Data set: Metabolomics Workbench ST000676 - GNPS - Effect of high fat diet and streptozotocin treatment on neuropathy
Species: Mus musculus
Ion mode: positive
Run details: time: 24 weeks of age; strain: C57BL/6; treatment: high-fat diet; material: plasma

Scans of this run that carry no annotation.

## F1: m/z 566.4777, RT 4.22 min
566.4794	100
564.6596	1
549.3638	2
549.3398	2
548.3940	3
548.3640	2
531.4907	1
530.1314	1
506.2009	1
479.3740	3
479.3572	1
461.3807	1
419.3546	2
369.3530	32
335.2584	1
311.2979	1
259.2323	2
233.2275	1
176.0911	1
175.1466	1
88.1124	28

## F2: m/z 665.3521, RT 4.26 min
665.3472	100
647.1682	1
637.1591	1
620.1837	1
607.4592	2
603.4479	2
545.2422	6
531.3061	1
531.2766	5
531.2478	1
441.1800	3
437.1916	1
429.1910	7
427.1752	1
413.2626	1
413.2006	3
411.1837	13
307.1165	3
279.1215	6
251.1452	1
243.0971	1
237.1640	21
235.1423	6
220.1194	1
199.1077	1
133.0640	11
131.0831	1
119.0845	15

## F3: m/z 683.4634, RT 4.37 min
683.4567	100
666.3499	27
642.2836	15
625.4053	2
623.1749	2
546.2606	2
546.2375	1
545.2584	2
532.2761	7
531.2826	3
442.1952	3
441.1860	2
430.1991	2
413.2628	2
412.1826	2
411.1764	3
307.1172	2
301.1356	1
280.1229	1
238.1670	3
237.1608	3
235.1502	1
134.0702	2
133.0651	3
120.0879	2
119.0845	4
88.1119	1
59.0633	3

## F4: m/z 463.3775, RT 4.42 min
463.3723	100
446.2080	1
446.1008	1
445.3702	34
430.0832	4
428.3821	1
427.3632	3
427.3434	1
419.1690	1
417.3707	4
403.3600	2
401.0672	1
399.3581	2
385.3380	2
347.3313	4
342.0193	5
319.3008	1
301.1416	8
220.1112	1
178.0551	2
177.1036	1
177.0851	1
167.0677	2
151.0793	2
149.0470	1
139.0743	2
127.0816	1
59.0619	7

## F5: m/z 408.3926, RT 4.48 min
391.2848	71
279.1587	12
261.1483	4
167.0331	17
149.0227	100
113.1329	4
71.0868	3

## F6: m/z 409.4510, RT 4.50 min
409.4514	100
392.2878	35
280.1615	4
279.1580	3
262.1486	2
241.2617	1
168.0360	3
167.0342	6
150.0263	21
149.0226	44
113.1324	2
71.0878	2
57.0727	1

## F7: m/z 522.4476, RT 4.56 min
522.4478	73
505.4680	3
505.3971	7
504.3435	3
487.3773	100
462.3206	2
460.2800	3
445.3678	54
427.3690	6
427.3556	3
427.3425	3
416.2829	16
399.3521	7
361.3195	3
360.3241	10
301.2067	3
203.1062	2
191.1110	3
184.0717	11
165.0909	4
151.0789	4
132.1375	10
132.1100	3
88.1133	53

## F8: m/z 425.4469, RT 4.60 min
425.4427	29
324.2454	3
88.1122	100
88.0760	4

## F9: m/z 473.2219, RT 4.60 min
473.2216	49
417.1586	100
361.0966	14
305.0333	6
229.0025	6
210.9910	4
165.0304	5
147.1162	4
147.0199	13
117.0098	2

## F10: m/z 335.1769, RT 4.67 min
335.1747	100
283.1565	2
283.1397	6
279.1134	21
277.1320	5
271.2072	33
269.1771	4
256.9570	3
255.1807	2
243.1749	13
228.1507	5
227.0759	3
223.0515	12
215.1596	2
215.1447	5
215.1350	2
213.1617	5
213.1243	2
205.0410	7
193.0373	6
187.0327	3
159.0845	3
153.0769	3
149.0231	7
143.0824	2
131.0839	2
128.9509	3
57.0709	3

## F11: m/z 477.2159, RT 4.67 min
477.2191	8
417.1591	100
361.0966	46
335.1769	65
305.0341	19
297.1235	2
279.1139	34
271.2052	23
243.1733	6
241.0627	2
223.0514	19
215.1424	13
213.1623	5
205.0400	2
193.0400	3
159.0793	3
147.1156	2
57.0722	2

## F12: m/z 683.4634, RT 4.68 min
683.4636	100
643.2914	2
624.4256	1
623.3142	58
622.3115	12
621.3127	2
567.2526	11
566.2487	4
511.1971	10
510.1900	7
500.4468	1
455.1250	2
454.1210	3
337.1825	2
335.1715	2
280.1172	1
223.0507	1
59.0624	5

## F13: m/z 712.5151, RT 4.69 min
712.5169	100
710.1635	2
708.4464	2
694.3718	17
668.3221	2
652.1569	4
652.1226	1
644.3149	4
644.2764	4
643.2666	1
624.3090	2
621.3180	12
617.1689	2
565.2432	1
509.2061	1
184.0744	4
89.1232	2
89.1193	2
89.1137	1
88.1116	17

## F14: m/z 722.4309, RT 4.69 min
722.4274	100
720.1273	1
621.3107	62
565.2491	3
509.1852	4
102.1283	29
101.1080	3

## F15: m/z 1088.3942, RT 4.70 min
1088.4036	52
644.3079	7
643.2977	5
616.1765	100
468.2477	6
467.2395	5

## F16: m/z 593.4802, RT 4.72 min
576.4670	100
558.4795	2
558.4532	13
352.2538	40
334.2419	21
184.0772	2
104.1087	2

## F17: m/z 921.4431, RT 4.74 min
921.4415	72
643.2921	100
301.1397	17

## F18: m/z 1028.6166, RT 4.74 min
1028.6156	19
638.3373	40
621.3102	100
565.2448	8
509.1829	4
408.3554	2
407.3536	2
391.2842	2

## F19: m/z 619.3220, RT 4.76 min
619.3307	67
601.4790	57
565.2786	37
560.1728	100
559.1811	18
559.1577	36

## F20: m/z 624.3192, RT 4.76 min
624.3190	100
622.3485	1
568.2545	17
567.2542	5
566.2522	1
512.1939	17
511.1923	12
510.1868	2
456.1274	4
455.1294	4
454.1276	1
435.1593	1
399.0641	1
338.1838	1
337.1802	2
336.1824	2
335.1757	1
282.1222	1
281.1204	1
280.1172	2
279.1147	1
274.2120	1
273.2127	1
272.2081	1
271.2085	1
225.0568	2
224.0541	2
223.0534	2

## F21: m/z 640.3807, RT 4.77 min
623.3165	100
622.3151	9
621.3268	2
567.2549	30
566.2523	10
511.1919	24
510.1897	17
509.1863	4
455.1300	7
454.1278	6
453.1230	2
337.1835	4
336.1813	6
335.1779	3
281.1213	2
280.1183	4
279.1149	3
273.2124	2
272.2092	3
271.2055	2
224.0556	3
223.0522	3

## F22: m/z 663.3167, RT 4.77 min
622.3150	96
621.3130	100
566.2563	11
566.2390	7
565.2670	4
565.2432	27
510.2451	3
510.1849	22
509.2008	8
509.1790	28
454.1311	3
453.1581	3
453.1231	8
397.0683	3
336.1793	6
335.1938	4
335.1702	5
279.1107	7
272.2007	4
271.2017	6
223.0585	3
223.0461	5
205.0427	2
186.0835	3
185.0722	4
184.0727	21

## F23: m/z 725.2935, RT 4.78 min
725.2932	55
684.2406	6
643.2923	100
624.3203	8
623.3120	3

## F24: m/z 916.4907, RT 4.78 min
916.4879	10
638.3384	54
621.3120	100
565.2491	8
509.1870	5

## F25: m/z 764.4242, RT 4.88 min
747.4601	4
746.5129	13
746.4871	5
723.4665	13
704.3036	5
682.4587	5
682.4348	10
663.3502	4
663.3165	17
621.3122	100
617.1866	17
616.1799	6
579.5363	39
565.2618	5
565.2379	6
509.2193	3
509.1828	10
486.3627	14
485.3642	9
391.2933	4
385.2773	26
301.1436	3
282.2781	39
184.0741	5
144.1570	13
144.1150	9
143.1536	51
143.1170	10

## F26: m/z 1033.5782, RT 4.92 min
1033.5719	100
643.2927	61
413.2661	41

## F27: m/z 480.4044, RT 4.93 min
480.3990	78
463.3797	100
445.3675	51
427.3529	5
417.3665	3
409.3593	2
403.3568	24
399.3611	4
385.3466	6
337.3485	8
319.3320	3
167.9919	2
167.0697	8
137.0592	4
127.0388	3
125.0604	5
89.1160	2
88.1124	4

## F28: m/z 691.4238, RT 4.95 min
691.4169	39
413.2674	100
301.1417	30
184.0729	2

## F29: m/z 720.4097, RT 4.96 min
720.4152	100
678.1701	1
678.1333	1
660.1385	8
621.3144	3
618.1810	14
617.1804	6
616.1766	16
601.1348	1
480.3155	2
466.3430	1
465.3513	1
465.3385	1
462.3041	2
444.3014	1
442.3062	6
441.3009	4
416.3195	2
398.3023	1
391.2834	1
330.3127	1
330.1723	1
313.1473	1
302.1411	1
301.1436	2
184.0718	2
100.1118	7
83.0844	1

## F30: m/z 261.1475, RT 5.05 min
220.1099	59
201.0538	42
201.0208	56
160.0133	25
159.9946	75
159.0444	38
159.0302	38
158.9937	100
141.0013	35
140.0008	12
102.0924	30
99.9775	40
98.9814	94
98.9717	39

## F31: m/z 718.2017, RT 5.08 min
718.2021	24
616.1771	100
184.0729	5

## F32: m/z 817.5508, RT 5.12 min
817.5587	100
800.5219	9
799.5659	1
744.4582	14
713.4759	1
697.5182	1
688.3932	35
632.3302	13
582.3562	2
576.2693	5
526.2933	5
470.2295	5
364.1841	2
219.1728	10
184.0712	3
179.1040	2
163.1101	3

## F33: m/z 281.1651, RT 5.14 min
281.1657	32
207.0900	23
206.0882	11
205.0843	3
151.0271	100
150.0262	84
149.0227	55
123.0310	3
121.0281	3

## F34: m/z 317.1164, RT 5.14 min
317.1126	100
300.1682	2
299.1311	1
298.9114	3
271.1687	2
256.9581	13
210.9918	3
128.9516	3
109.0999	1
88.1143	2
84.0773	1
59.0601	2

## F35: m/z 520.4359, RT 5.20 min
520.4327	100
503.4168	4
503.3190	9
503.2956	4
503.2539	8
419.3681	4
419.3378	3
377.0900	2
369.3482	8
184.0733	6
177.1066	4
133.0830	3
130.1555	3
130.1027	6
102.1271	2
88.1132	60
88.0759	2
59.0586	2

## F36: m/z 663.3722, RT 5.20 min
663.3676	100
551.3215	5
445.3852	3
413.2716	4
370.3534	3
295.1214	1
59.0629	6

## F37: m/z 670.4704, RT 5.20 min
670.4749	86
653.5142	5
653.4503	100
617.1891	3
519.3680	53
501.3563	16
385.2937	33
369.3552	4
367.2848	4
239.2374	6
135.0788	4
119.0854	14

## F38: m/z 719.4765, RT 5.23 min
719.4758	44
702.4497	52
646.3909	2
618.1831	3
617.1803	100
616.1752	13
496.2791	6
441.2942	2
219.1724	45
184.0731	13

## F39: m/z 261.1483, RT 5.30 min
226.1985	15
226.1815	36
226.1359	7
160.0345	25
159.9988	12
158.9969	64
141.0085	12
99.9827	15
98.9756	100
88.1173	5

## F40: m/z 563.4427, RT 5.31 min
563.4386	100
487.4145	7
451.1935	5
285.1600	11
229.1127	1
173.0779	14
59.0624	16

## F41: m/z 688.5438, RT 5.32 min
688.5370	89
671.4570	4
670.5193	100
632.3680	4
632.3253	25
586.2097	5
586.1885	3
586.1661	4
576.2619	7
526.4980	5
526.4640	3
508.4729	36
490.4602	28
478.4527	8
393.2944	14
392.2889	17
391.2889	8
369.3589	7
280.1600	5
254.2350	4
236.2385	17
224.2383	4
219.1732	36
184.0692	6
179.1106	5
163.1113	14
150.0303	3
149.0229	5

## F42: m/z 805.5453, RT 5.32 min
805.5466	100
743.4820	2
723.5380	84
664.4677	18
540.4735	9
414.2696	4
413.2682	2
184.0716	3

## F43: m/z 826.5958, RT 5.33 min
826.5866	100
808.5848	62
767.5803	2
767.4774	2
643.5770	2
643.4706	1
184.0724	12

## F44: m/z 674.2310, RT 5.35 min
674.2279	26
616.1743	100
614.1809	43
557.1683	4

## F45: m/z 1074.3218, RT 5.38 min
1074.3346	14
1074.3130	71
1044.4326	4
1044.1226	8
1043.4773	6
1042.9963	8
1030.5059	6
1018.7347	4
1014.4926	13
1014.4545	22
1012.5031	10
1012.4704	25
981.8292	8
970.5458	15
970.5336	4
920.4451	4
909.4541	6
879.5540	8
822.4872	4
725.5414	14
724.5609	12
724.5322	62
723.5414	100
665.4783	5
664.4697	10
643.3248	39
639.4908	12
617.1804	5

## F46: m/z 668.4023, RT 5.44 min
668.4039	16
651.3750	100
595.3191	24
539.2527	7
253.1205	6
231.0783	3
215.1420	3
159.0789	7

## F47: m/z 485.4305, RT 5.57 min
485.4344	100
468.4144	7
467.4603	2
467.3692	2
467.3435	21
449.4230	3
393.2729	2
301.1320	2
265.2694	3
219.0685	1
59.0623	23

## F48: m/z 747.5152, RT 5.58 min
747.5190	62
689.5594	81
616.1866	2
575.4957	3
469.3621	65
301.1411	100
184.0728	17

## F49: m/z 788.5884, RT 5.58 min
788.5861	36
730.5393	100
599.4997	2
184.0722	13

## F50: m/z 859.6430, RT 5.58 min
801.5775	3
777.5365	3
469.3597	15
413.2659	100

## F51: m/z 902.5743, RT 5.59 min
902.5653	55
885.5476	22
625.5186	100
339.2904	4
